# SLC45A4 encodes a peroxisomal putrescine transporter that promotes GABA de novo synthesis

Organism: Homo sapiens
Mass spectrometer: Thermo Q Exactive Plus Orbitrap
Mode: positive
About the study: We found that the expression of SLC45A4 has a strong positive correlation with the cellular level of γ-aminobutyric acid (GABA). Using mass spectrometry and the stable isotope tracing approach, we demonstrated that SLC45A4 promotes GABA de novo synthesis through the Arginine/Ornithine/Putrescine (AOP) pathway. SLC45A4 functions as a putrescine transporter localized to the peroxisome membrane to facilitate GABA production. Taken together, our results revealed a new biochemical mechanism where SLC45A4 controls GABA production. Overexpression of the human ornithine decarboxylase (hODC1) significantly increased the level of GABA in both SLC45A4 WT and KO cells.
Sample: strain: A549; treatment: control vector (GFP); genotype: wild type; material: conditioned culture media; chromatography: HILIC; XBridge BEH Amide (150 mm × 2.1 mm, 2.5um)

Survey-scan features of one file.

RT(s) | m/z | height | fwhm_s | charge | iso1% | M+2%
1076 | 278.211 | 6.4e4 | 135 | - | - | -
1076 | 222.062 | 5.4e4 | 46 | - | - | -
1076 | 186.149 | 4.1e4 | 44 | - | - | -
1077 | 197.128 | 4.3e4 | 52 | - | - | -
1077 | 142.086 | 4.2e4 | 3 | - | - | -
1077 | 126.055 | 3.9e4 | 4 | - | - | -
1077 | 170.118 | 1.8e5 | 480 | - | - | -
1077 | 209.138 | 5.4e4 | 715 | - | - | -
1077 | 180.159 | 4.8e4 | 41 | - | - | -
1077 | 228.159 | 4.6e4 | 5 | - | - | -
1077 | 267.195 | 4.3e4 | 4 | - | - | -
1077 | 144.138 | 4.1e4 | 3 | - | - | -
1078 | 169.122 | 3.8e4 | 4 | - | - | -
1078 | 274.274 | 7.5e4 | 25 | - | - | -
1078 | 180.138 | 5.1e4 | 81 | - | - | -
1078 | 227.175 | 4.9e4 | 143 | - | - | -
1079 | 244.227 | 6.7e4 | 61 | - | - | -
1079 | 194.139 | 4.2e4 | 22 | - | - | -
1079 | 198.149 | 9.7e4 | 166 | - | - | -
1079 | 196.133 | 4.9e4 | 47 | - | - | -
1079 | 399.178 | 4.5e4 | 84 | - | - | -
1079 | 284.185 | 3.9e4 | 5 | - | - | -
1079 | 386.238 | 3.8e4 | 4 | - | - | -
1079 | 441.297 | 1.6e5 | 8 | 1 | 31 | -
1079 | 493.350 | 5.2e4 | 6 | - | - | -
1079 | 481.317 | 4.4e4 | 3 | - | - | -
1080 | 180.102 | 8.6e4 | 229 | - | - | -
1080 | 162.091 | 5.1e4 | 29 | - | - | -
1080 | 107.967 | 4.6e4 | 59 | - | - | -
1080 | 233.099 | 4.3e4 | 53 | - | - | -
1080 | 151.087 | 6.0e4 | 42 | - | - | -
1080 | 222.149 | 5.1e4 | 44 | - | - | -
1080 | 183.113 | 3.9e4 | 5 | - | - | -
1080 | 261.110 | 1.9e5 | 76 | - | - | -
1080 | 182.118 | 1.5e5 | 463 | - | - | -
1080 | 365.136 | 1.4e5 | 93 | - | - | -
1080 | 477.369 | 7.3e4 | 8 | - | - | -
1080 | 284.331 | 4.8e4 | 13 | - | - | -
1080 | 94.066 | 3.9e4 | 29 | - | - | -
1080 | 253.191 | 3.8e4 | 7 | - | - | -
1081 | 337.105 | 1.5e5 | 121 | - | - | -
1081 | 181.134 | 5.4e4 | 167 | - | - | -
1081 | 172.170 | 4.1e4 | 236 | - | - | -
1081 | 123.092 | 4.1e4 | 35 | - | - | -
1082 | 214.144 | 8.0e4 | 169 | - | - | -
1082 | 154.123 | 7.0e4 | 159 | - | - | -
1082 | 130.123 | 4.9e4 | 135 | - | - | -
1083 | 425.363 | 4.2e4 | 5 | - | - | -
1085 | 447.347 | 1.8e5 | 9 | 1 | 30 | -
1085 | 469.329 | 6.1e4 | 8 | - | - | -
1085 | 188.092 | 3.9e4 | 7 | - | - | -
1088 | 182.154 | 3.9e4 | 7 | - | - | -
1088 | 156.138 | 1.6e5 | 152 | - | - | -
1088 | 244.263 | 8.3e4 | 19 | - | - | -
1088 | 358.208 | 3.8e4 | 4 | - | - | -
1088 | 219.174 | 5.4e4 | 24 | - | - | -
1088 | 269.979 | 3.9e4 | 43 | - | - | -
1093 | 163.983 | 4.9e4 | 62 | - | - | -
1094 | 200.201 | 6.4e4 | 43 | - | - | -
1094 | 214.253 | 4.6e4 | 23 | - | - | -
1094 | 144.138 | 3.9e4 | 78 | - | - | -
1095 | 368.425 | 7.0e4 | 21 | - | - | -
1095 | 490.426 | 3.8e4 | 9 | - | - | -
1098 | 610.184 | 6.0e4 | 10 | - | - | -
1101 | 202.180 | 1.8e5 | 167 | - | - | -
1101 | 721.507 | 1.4e5 | 10 | 1 | 47 | -
1101 | 663.453 | 1.3e5 | 9 | 1 | 47 | -
1101 | 299.110 | 9.0e4 | 98 | - | - | -
1103 | 682.487 | 5.5e4 | 11 | - | - | -
1105 | 686.201 | 6.0e4 | 12 | 1 | 54 | -
1106 | 685.203 | 9.2e4 | 10 | - | - | -
1107 | 684.203 | 1.3e5 | 12 | - | - | -
1110 | 158.190 | 5.5e4 | 38 | - | - | -
1110 | 624.236 | 4.7e4 | 13 | - | - | -
1114 | 236.018 | 3.8e4 | 195 | - | - | -
1117 | 758.222 | 1.8e5 | 13 | 1 | 74 | -
1118 | 628.375 | 7.3e4 | 16 | 1 | 45 | -
1118 | 761.220 | 5.3e4 | 16 | - | - | -
1118 | 390.046 | 4.0e4 | 209 | - | - | -
1119 | 760.220 | 1.0e5 | 13 | - | - | -
1122 | 700.254 | 6.8e4 | 17 | - | - | -
1126 | 698.255 | 1.6e5 | 16 | 1 | 67 | -
1129 | 210.041 | 9.7e4 | 167 | - | - | -
1130 | 182.190 | 1.1e5 | 55 | - | - | -
1131 | 243.064 | 8.4e4 | 131 | - | - | -
1132 | 257.190 | 4.2e4 | 89 | - | - | -
1133 | 226.055 | 7.5e4 | 164 | - | - | -
1133 | 237.159 | 5.7e4 | 92 | - | - | -
1134 | 834.239 | 6.4e4 | 22 | 1 | 47 | -
1134 | 204.102 | 4.4e4 | 181 | - | - | -
1134 | 198.113 | 4.0e4 | 56 | - | - | -
1135 | 252.181 | 4.1e4 | 185 | - | - | -
1136 | 284.185 | 4.4e4 | 170 | - | - | -
1136 | 216.099 | 4.1e4 | 177 | - | - | -
1137 | 179.118 | 5.0e4 | 176 | - | - | -
1138 | 832.240 | 9.4e4 | 23 | 1 | 78 | -
1138 | 241.095 | 7.3e4 | 170 | - | - | -
1138 | 253.191 | 4.1e4 | 136 | - | - | -
1139 | 284.295 | 6.4e4 | 120 | - | - | -
1139 | 386.074 | 5.2e4 | 165 | - | - | -
1139 | 200.057 | 4.6e4 | 173 | - | - | -
1139 | 470.155 | 4.6e4 | 118 | - | - | -
1140 | 256.263 | 1.1e5 | 120 | - | - | -
1140 | 144.175 | 8.6e4 | 103 | - | - | -
1140 | 115.095 | 6.2e4 | 307 | - | - | -
1141 | 468.139 | 4.0e4 | 107 | - | - | -
1141 | 386.094 | 5.7e4 | 117 | - | - | -
1141 | 357.096 | 4.8e4 | 125 | - | - | -
1141 | 326.196 | 4.7e4 | 147 | - | - | -
1142 | 214.036 | 5.9e4 | 161 | - | - | -
1143 | 217.083 | 5.2e4 | 137 | - | - | -
1144 | 368.064 | 4.2e4 | 166 | - | - | -
1144 | 276.196 | 3.9e4 | 93 | - | - | -
1144 | 773.274 | 5.7e4 | 32 | - | - | -
1145 | 195.113 | 9.4e4 | 182 | - | - | -
1145 | 772.274 | 7.2e4 | 32 | - | - | -
1147 | 169.002 | 4.3e4 | 213 | - | - | -
1148 | 774.273 | 4.5e4 | 28 | - | - | -
1148 | 289.293 | 3.8e4 | 182 | - | - | -
1149 | 325.212 | 4.3e4 | 124 | - | - | -
1149 | 210.185 | 4.2e4 | 186 | - | - | -
1150 | 244.264 | 5.2e4 | 98 | - | - | -
1151 | 297.104 | 4.0e4 | 91 | - | - | -
1151 | 191.164 | 4.8e4 | 185 | - | - | -
1153 | 186.185 | 5.6e4 | 147 | - | - | -
1153 | 142.123 | 3.8e4 | 191 | - | - | -
1154 | 306.264 | 4.7e4 | 201 | - | - | -
1154 | 195.149 | 4.5e4 | 165 | - | - | -
1154 | 250.180 | 4.3e4 | 99 | - | - | -
1155 | 160.062 | 1.3e5 | 166 | - | - | -
1158 | 228.071 | 6.0e4 | 153 | - | - | -
1158 | 344.207 | 4.6e4 | 143 | - | - | -
1160 | 240.087 | 7.8e4 | 162 | - | - | -
1160 | 381.117 | 5.0e4 | 129 | - | - | -
1161 | 264.144 | 4.0e4 | 172 | - | - | -
1161 | 103.087 | 1.0e5 | 153 | - | - | -
1161 | 180.982 | 4.2e4 | 119 | - | - | -
1162 | 195.186 | 3.8e4 | 35 | - | - | -
1166 | 294.206 | 1.3e5 | 141 | - | - | -
1166 | 287.100 | 1.1e5 | 165 | - | - | -
1168 | 304.285 | 3.9e4 | 104 | - | - | -
1169 | 396.128 | 5.5e4 | 114 | - | - | -
1169 | 198.062 | 5.2e4 | 113 | - | - | -
1169 | 302.090 | 5.2e4 | 141 | - | - | -
1171 | 232.066 | 4.6e4 | 126 | - | - | -
1171 | 219.174 | 3.8e4 | 90 | - | - | -
1175 | 158.056 | 6.6e4 | 112 | - | - | -
1177 | 182.067 | 5.1e4 | 150 | - | - | -
1177 | 201.073 | 3.9e4 | 134 | - | - | -
1177 | 226.144 | 4.6e4 | 147 | - | - | -
1180 | 138.030 | 1.2e5 | 156 | - | - | -
1181 | 169.170 | 4.4e4 | 101 | - | - | -
1184 | 551.632 | 3.9e4 | 50 | - | - | -
1186 | 123.117 | 3.8e4 | 152 | - | - | -
1189 | 113.035 | 4.6e4 | 173 | - | - | -
1190 | 550.629 | 8.8e4 | 52 | - | - | -
1190 | 250.058 | 7.0e4 | 135 | - | - | -
1197 | 401.083 | 3.9e4 | 50 | - | - | -
1197 | 151.123 | 3.8e4 | 199 | - | - | -
1198 | 178.134 | 1.9e5 | 36 | - | - | -
1204 | 116.144 | 2.1e5 | 69 | - | - | -
1204 | 129.077 | 1.4e5 | 75 | - | - | -
1204 | 309.217 | 4.0e4 | 113 | - | - | -
1207 | 149.084 | 3.9e4 | 60 | - | - | -
1207 | 113.054 | 3.8e4 | 87 | - | - | -
1217 | 183.051 | 5.9e4 | 95 | - | - | -
1226 | 183.161 | 4.0e4 | 37 | - | - | -
1227 | 89.116 | 1.3e5 | 46 | - | - | -
1228 | 143.118 | 8.4e4 | 115 | - | - | -
1234 | 102.067 | 1.8e5 | 55 | - | - | -
1238 | 158.154 | 1.7e5 | 148 | - | - | -
1241 | 89.054 | 6.3e4 | 30 | - | - | -
1273 | 93.022 | 4.2e4 | 24 | - | - | -
1273 | 252.171 | 7.9e4 | 27 | - | - | -
1278 | 116.090 | 9.6e4 | 50 | - | - | -
1279 | 721.507 | 4.4e4 | 62 | - | - | -
1280 | 119.126 | 4.6e4 | 46 | - | - | -
1289 | 236.125 | 1.1e5 | 40 | - | - | -
1290 | 254.136 | 1.1e5 | 26 | - | - | -
1294 | 255.120 | 1.1e5 | 24 | - | - | -
1296 | 457.304 | 4.0e4 | 69 | - | - | -
1296 | 117.114 | 1.9e5 | 22 | - | - | -
1296 | 153.090 | 1.5e5 | 22 | - | - | -
1296 | 227.187 | 1.1e5 | 35 | - | - | -
1296 | 155.087 | 5.0e4 | 21 | - | - | -
1297 | 180.109 | 9.7e4 | 20 | - | - | -
1298 | 253.175 | 1.2e5 | 38 | - | - | -
1298 | 179.035 | 4.8e4 | 16 | - | - | -
